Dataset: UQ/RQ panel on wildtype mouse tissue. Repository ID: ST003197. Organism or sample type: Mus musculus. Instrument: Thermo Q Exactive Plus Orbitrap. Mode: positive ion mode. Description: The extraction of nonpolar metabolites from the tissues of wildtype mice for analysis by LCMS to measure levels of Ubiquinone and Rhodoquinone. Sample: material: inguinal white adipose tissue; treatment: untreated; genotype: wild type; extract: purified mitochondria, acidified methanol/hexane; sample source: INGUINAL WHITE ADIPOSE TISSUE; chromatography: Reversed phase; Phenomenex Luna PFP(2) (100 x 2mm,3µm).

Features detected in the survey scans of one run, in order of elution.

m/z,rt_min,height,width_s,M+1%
928.8,0.97,2.5e4,2,-
605.5,0.97,2.0e4,1,46
808.6,0.98,1.1e5,1,-
815.7,0.98,1.7e4,1,-
760.6,0.98,6.1e4,3,47
688.5,0.99,4.8e4,1,-
766.5,0.99,7.0e4,6,44
783.6,1.00,1.0e5,1,-
929.8,1.00,1.7e4,10,34
605.5,1.01,1.8e4,1,50
663.5,1.01,9.0e4,2,-
758.6,1.01,4.8e4,2,-
644.5,1.02,8.5e4,1,-
722.5,1.02,7.7e4,4,-
928.8,1.02,2.6e4,2,-
639.4,1.02,1.6e4,2,42
609.4,1.02,1.5e4,1,-
783.6,1.02,1.1e5,3,-
808.6,1.02,1.1e5,5,-
815.7,1.02,1.8e4,1,-
723.5,1.03,3.3e4,5,40
663.5,1.03,8.9e4,1,-
645.5,1.03,8.1e4,1,33
680.5,1.03,2.7e4,16,50
617.4,1.03,1.6e4,3,47
687.2,1.04,1.6e4,76,-
678.5,1.04,8.9e4,2,45
610.3,1.04,2.1e4,1,-
928.8,1.05,2.5e4,2,-
646.5,1.05,6.1e4,1,23
760.6,1.05,6.3e4,1,-
634.5,1.05,5.7e4,1,-
680.5,1.06,3.0e4,11,-
783.6,1.06,1.1e5,1,-
702.5,1.07,2.2e4,2,-
649.5,1.07,1.6e4,3,31
665.5,1.07,2.0e4,31,-
783.6,1.07,1.1e5,2,-
663.5,1.07,9.6e4,4,-
760.6,1.07,6.3e4,3,-
815.7,1.07,1.9e4,2,-
634.5,1.08,1.0e5,3,37
783.6,1.09,1.1e5,6,-
834.6,1.09,5.2e4,13,-
605.4,1.09,1.6e4,3,49
684.2,1.09,4.9e4,10,16
621.4,1.09,2.0e4,2,35
702.5,1.10,2.5e4,2,-
815.7,1.10,2.2e4,1,-
761.6,1.10,3.0e4,9,-
790.6,1.11,6.2e4,12,50
610.2,1.11,2.7e4,35,-
620.4,1.11,2.5e4,5,-
760.6,1.12,6.4e4,2,-
928.8,1.12,2.4e4,2,-
815.7,1.12,1.8e4,1,-
605.5,1.12,2.2e4,5,-
702.5,1.13,3.8e4,2,-
634.5,1.13,3.7e4,4,-
815.7,1.13,1.8e4,1,-
758.6,1.14,5.0e4,5,-
749.5,1.14,1.7e4,84,-
836.5,1.14,3.6e4,2,-
746.6,1.15,6.8e4,2,40
928.8,1.15,2.7e4,2,-
638.5,1.15,1.7e4,2,-
702.5,1.16,5.2e4,2,46
815.7,1.16,1.9e4,1,-
760.6,1.17,6.3e4,2,-
658.5,1.17,6.0e4,3,-
928.8,1.17,2.2e4,1,-
833.6,1.17,1.8e4,14,-
702.5,1.18,7.9e4,1,-
614.5,1.18,6.4e4,3,-
616.5,1.18,2.2e4,4,-
815.7,1.18,2.1e4,2,-
702.5,1.18,7.3e4,1,44
760.6,1.18,6.2e4,1,-
936.7,1.19,1.5e4,2,54
808.6,1.19,1.1e5,12,-
663.5,1.19,9.5e4,3,-
627.5,1.20,2.4e4,9,-
605.5,1.20,1.8e4,1,-
686.2,1.20,2.8e4,83,-
892.7,1.21,4.3e4,3,53
659.5,1.21,4.1e4,2,-
837.5,1.21,2.3e4,80,-
663.5,1.22,8.9e4,2,67
928.8,1.22,2.6e4,2,-
658.5,1.22,1.1e5,3,37
815.7,1.22,1.9e4,3,-
833.6,1.22,1.8e4,3,-
848.6,1.23,4.3e4,1,-
928.8,1.23,2.5e4,1,-
605.5,1.24,1.8e4,2,-
678.5,1.24,1.7e4,3,-
928.8,1.25,2.6e4,1,-
848.6,1.25,8.0e4,2,49
783.6,1.26,1.1e5,5,-
663.5,1.26,8.4e4,1,-
605.5,1.26,1.7e4,2,56
928.8,1.27,2.5e4,1,-
783.6,1.28,1.1e5,8,-
605.5,1.28,1.9e4,1,-
663.5,1.28,8.6e4,1,-
732.6,1.28,6.2e4,17,-
836.5,1.29,3.8e4,9,-
815.7,1.29,1.8e4,2,-
614.5,1.29,5.7e4,1,-
605.5,1.29,1.9e4,1,-
928.8,1.30,2.5e4,2,-
833.6,1.30,1.6e4,4,-
815.7,1.31,1.7e4,1,-
627.5,1.32,2.3e4,2,-
815.7,1.32,1.9e4,2,-
761.6,1.32,1.2e5,3,-
672.5,1.33,2.1e4,5,-
605.5,1.33,1.8e4,2,-
758.6,1.33,5.1e4,11,-
836.5,1.33,3.9e4,9,-
680.5,1.33,2.9e4,29,-
663.5,1.33,8.7e4,4,-
762.6,1.33,4.3e4,4,-
627.5,1.33,2.4e4,29,-
716.6,1.34,8.9e4,1,51
928.8,1.34,2.5e4,1,-
672.5,1.35,5.0e4,2,-
928.8,1.36,2.4e4,1,-
620.4,1.36,2.1e4,10,-
663.5,1.36,8.7e4,1,-
808.6,1.37,1.1e5,8,-
815.7,1.37,1.9e4,1,54
672.5,1.37,7.3e4,1,-
950.7,1.37,1.7e4,3,69
605.5,1.37,1.8e4,4,-
611.2,1.37,1.7e4,33,-
758.6,1.38,5.5e4,5,-
928.8,1.38,2.6e4,3,-
663.5,1.38,8.7e4,2,-
628.5,1.38,4.0e4,3,-
906.7,1.39,1.8e4,1,70
628.5,1.39,4.9e4,1,39
833.6,1.40,1.8e4,16,-
815.7,1.40,1.9e4,2,-
663.5,1.41,8.5e4,2,-
906.7,1.41,4.2e4,1,47
761.6,1.41,3.2e4,8,-
612.2,1.41,1.5e4,13,-
601.4,1.41,1.5e4,3,44
907.7,1.41,2.0e4,1,41
906.7,1.42,4.4e4,1,-
815.7,1.43,2.0e4,2,-
818.6,1.43,1.8e4,5,-
605.5,1.43,1.6e4,1,-
783.6,1.43,1.0e5,2,-
678.5,1.43,1.8e4,28,-
760.6,1.44,6.7e4,2,-
644.5,1.44,1.5e4,11,-
928.8,1.45,2.7e4,3,74
605.5,1.45,2.0e4,2,-
735.6,1.45,1.6e4,32,29
862.6,1.45,7.7e4,2,-
818.6,1.45,2.5e4,1,-
663.5,1.46,8.9e4,2,-
759.2,1.46,2.8e4,164,-
815.7,1.46,1.7e4,1,-
862.6,1.46,7.6e4,2,48
634.5,1.46,2.1e4,7,-
846.6,1.46,1.6e4,55,-
760.6,1.47,6.9e4,3,-
732.6,1.47,5.7e4,1,-
836.5,1.47,3.7e4,3,-
663.5,1.47,1.1e5,1,61
783.6,1.47,1.1e5,6,-
809.6,1.47,4.5e4,52,-
815.7,1.47,1.9e4,2,-
928.8,1.47,2.5e4,1,-
818.6,1.48,4.7e4,1,-
633.5,1.48,1.5e4,3,-
611.5,1.48,1.9e4,1,45
928.8,1.49,2.5e4,1,-
815.7,1.49,1.7e4,1,66
663.5,1.50,9.2e4,1,67
818.6,1.50,1.1e5,1,-
759.6,1.50,2.8e4,53,-
818.6,1.51,1.1e5,2,-
815.7,1.51,2.0e4,2,-
672.5,1.51,2.8e4,3,-
620.4,1.51,2.0e4,2,-
819.6,1.51,5.3e4,3,36
663.5,1.52,9.3e4,3,-
815.7,1.54,1.8e4,1,57
605.5,1.54,1.7e4,5,-
928.8,1.55,2.5e4,1,-
815.7,1.55,1.5e4,1,-
783.6,1.56,9.5e4,1,-
815.7,1.56,1.8e4,1,-
730.6,1.57,4.7e4,2,-
783.6,1.57,1.0e5,1,-
761.6,1.58,2.8e4,4,-
928.8,1.59,2.6e4,5,-
815.7,1.59,1.8e4,2,-
686.5,1.59,1.7e4,2,32
836.5,1.59,3.9e4,9,-
783.6,1.60,1.0e5,4,-
758.6,1.60,5.9e4,12,-
734.6,1.60,3.6e4,5,-
815.7,1.60,2.0e4,3,-
604.4,1.60,1.9e4,3,-
609.3,1.60,1.7e4,3,-
663.5,1.61,1.1e5,1,62
663.5,1.62,9.4e4,3,-
760.6,1.62,6.7e4,3,-
605.5,1.62,1.9e4,3,-
732.6,1.63,7.1e4,28,-
808.6,1.64,1.2e5,4,-
758.6,1.64,6.1e4,2,-
833.6,1.65,1.7e4,5,-
758.6,1.65,6.4e4,1,-
760.6,1.66,6.3e4,3,-
664.5,1.66,5.5e4,2,-
628.5,1.66,1.5e4,9,-
687.5,1.67,8.6e4,2,-
758.6,1.67,6.1e4,1,-
836.5,1.67,3.9e4,6,-
783.6,1.67,9.4e4,2,-
663.5,1.67,9.2e4,3,-
620.4,1.67,2.2e4,10,-
642.5,1.68,3.6e4,2,-
605.5,1.68,1.8e4,5,-
760.6,1.70,5.9e4,2,47
642.5,1.70,7.5e4,2,-
928.8,1.71,2.7e4,3,-
620.4,1.71,1.9e4,1,-
730.6,1.71,1.6e4,3,-
760.6,1.72,5.8e4,1,-
643.5,1.72,5.5e4,2,-
686.5,1.72,8.8e4,2,-
605.5,1.72,1.8e4,1,40
684.2,1.72,4.9e4,179,-
815.7,1.73,1.8e4,3,-
928.8,1.73,2.3e4,1,-
680.5,1.73,2.2e4,2,-
643.5,1.73,8.3e4,1,-
620.4,1.73,2.1e4,1,-
687.5,1.73,1.9e4,1,-
663.5,1.74,8.9e4,2,67
760.6,1.74,6.3e4,2,-
620.4,1.75,2.0e4,3,-
928.8,1.75,2.6e4,2,-
725.5,1.75,1.7e4,3,-
636.3,1.75,1.9e4,5,-
605.5,1.76,1.6e4,2,56
760.6,1.77,6.1e4,3,40
680.5,1.77,2.5e4,4,-
605.5,1.77,1.7e4,2,-
928.8,1.78,2.5e4,4,-
836.5,1.78,3.6e4,2,-
761.6,1.79,2.8e4,3,-
703.5,1.79,1.8e4,3,58
663.5,1.79,9.4e4,4,-
815.7,1.82,1.7e4,3,-
605.5,1.82,1.7e4,2,-
680.5,1.82,2.3e4,2,-
600.5,1.82,2.2e4,2,-
833.2,1.82,1.8e4,1,-
600.5,1.83,2.3e4,1,36
928.8,1.83,2.4e4,2,-
681.5,1.83,2.2e4,7,-
836.5,1.84,4.0e4,22,-
833.2,1.84,1.6e4,3,-
761.6,1.84,2.5e4,1,-
815.7,1.84,1.6e4,2,-
758.6,1.84,6.2e4,1,-
663.5,1.85,8.8e4,1,-
788.6,1.85,3.1e4,85,-
760.6,1.86,6.0e4,2,48
627.5,1.86,2.0e4,17,-
758.6,1.86,7.0e4,2,-
815.7,1.86,1.8e4,1,-
808.6,1.86,1.2e5,5,-
620.4,1.86,2.2e4,7,-
760.6,1.86,5.9e4,1,-
664.5,1.87,6.1e4,2,-
928.8,1.87,2.4e4,1,-
605.5,1.87,1.8e4,1,42
928.8,1.88,2.3e4,1,-
659.5,1.88,2.0e4,4,-
680.5,1.89,2.4e4,5,-
815.7,1.90,1.7e4,2,-
605.5,1.90,1.6e4,1,-
808.6,1.91,1.2e5,2,-
605.5,1.91,1.8e4,1,-
760.6,1.92,6.2e4,5,-
637.5,1.92,2.1e4,3,-
744.6,1.92,1.7e4,5,41
833.2,1.93,1.9e4,3,-
758.6,1.93,7.3e4,5,-
680.5,1.93,2.6e4,6,-
605.5,1.94,1.7e4,1,-
808.6,1.95,1.2e5,2,-
928.8,1.95,2.8e4,7,-
760.6,1.96,5.8e4,1,-
620.4,1.96,2.0e4,6,-
663.5,1.96,9.4e4,7,-
735.6,1.96,1.6e4,10,-
605.5,1.96,1.7e4,2,-
815.7,1.97,1.8e4,4,-
605.5,1.97,1.6e4,1,-
808.6,1.98,1.1e5,1,-
815.7,1.99,1.7e4,2,-
783.6,1.99,8.9e4,2,-
615.5,1.99,2.1e4,5,-
808.6,2.00,1.1e5,1,-
605.5,2.00,1.9e4,1,-
758.6,2.00,7.5e4,5,-
808.6,2.01,1.2e5,1,-
700.6,2.01,1.9e4,4,-
815.7,2.01,1.8e4,2,-
788.6,2.03,2.2e4,2,-
808.6,2.03,1.1e5,1,-
605.5,2.03,1.7e4,1,-
610.2,2.04,2.6e4,50,-
605.5,2.05,1.8e4,1,-
605.5,2.05,1.6e4,1,-
663.5,2.06,9.1e4,3,-
620.4,2.06,2.2e4,7,-
686.3,2.06,1.7e4,1,-
783.6,2.07,9.4e4,4,-
758.6,2.08,7.9e4,4,-
928.8,2.08,2.5e4,5,-
605.5,2.09,1.5e4,1,48
783.6,2.09,8.4e4,1,-
761.6,2.09,2.8e4,2,-
928.8,2.10,2.5e4,1,-
656.5,2.10,2.1e4,5,-
663.5,2.11,8.7e4,1,-
760.6,2.11,6.9e4,2,-
605.5,2.11,1.7e4,1,-
928.8,2.12,2.5e4,1,-
663.5,2.12,8.9e4,1,-
664.5,2.12,6.4e4,2,-
620.4,2.12,2.0e4,2,-
761.6,2.12,2.7e4,1,-
627.5,2.12,2.1e4,54,-
758.6,2.13,8.8e4,2,-
758.6,2.14,8.1e4,1,-
815.7,2.14,1.9e4,5,-
833.6,2.14,1.6e4,2,-
605.5,2.15,1.8e4,7,-
760.6,2.15,6.9e4,2,45
620.4,2.15,2.2e4,1,-
667.5,2.16,3.5e4,1,-
834.6,2.16,3.4e4,5,-
680.5,2.16,3.2e4,9,44
735.6,2.16,1.8e4,6,-
758.6,2.16,1.1e5,1,-
667.5,2.17,5.6e4,1,-
766.6,2.17,3.4e4,40,-
761.6,2.17,3.4e4,1,-
929.8,2.17,2.1e4,33,-
834.6,2.18,4.8e4,4,-
815.7,2.18,1.9e4,1,-
828.6,2.18,1.0e5,3,47
663.5,2.18,1.0e5,3,66
760.6,2.18,8.9e4,2,44
732.6,2.18,8.1e4,21,-
809.6,2.18,7.2e4,63,-
804.6,2.18,6.5e4,3,43
928.8,2.18,3.6e4,4,-
780.6,2.18,3.3e4,4,52
754.5,2.18,2.1e4,4,-
759.6,2.18,5.9e4,16,-
832.6,2.18,3.9e4,9,-
680.5,2.18,3.6e4,2,44
756.6,2.18,2.2e4,4,-
667.5,2.19,7.1e4,2,47
644.5,2.19,3.3e4,5,-
603.5,2.19,1.5e4,2,30
830.6,2.19,4.0e4,3,43
833.6,2.19,1.8e4,3,-
902.8,2.19,1.7e4,9,-
663.5,2.19,1.0e5,1,61
815.7,2.19,1.9e4,1,-
758.6,2.20,1.1e5,1,-
928.8,2.20,3.2e4,2,-
612.5,2.20,2.2e4,3,44
760.6,2.20,8.0e4,2,41
663.5,2.21,9.9e4,1,-
815.7,2.21,2.1e4,1,-
685.3,2.21,2.3e4,1,-
749.5,2.22,1.7e4,36,-
663.5,2.22,9.8e4,1,-
760.6,2.23,7.0e4,1,-
783.6,2.24,9.2e4,1,-
758.6,2.25,8.2e4,2,-
605.5,2.25,1.5e4,1,-
833.2,2.26,1.9e4,21,-
783.6,2.26,8.4e4,2,-
620.4,2.27,2.1e4,11,-
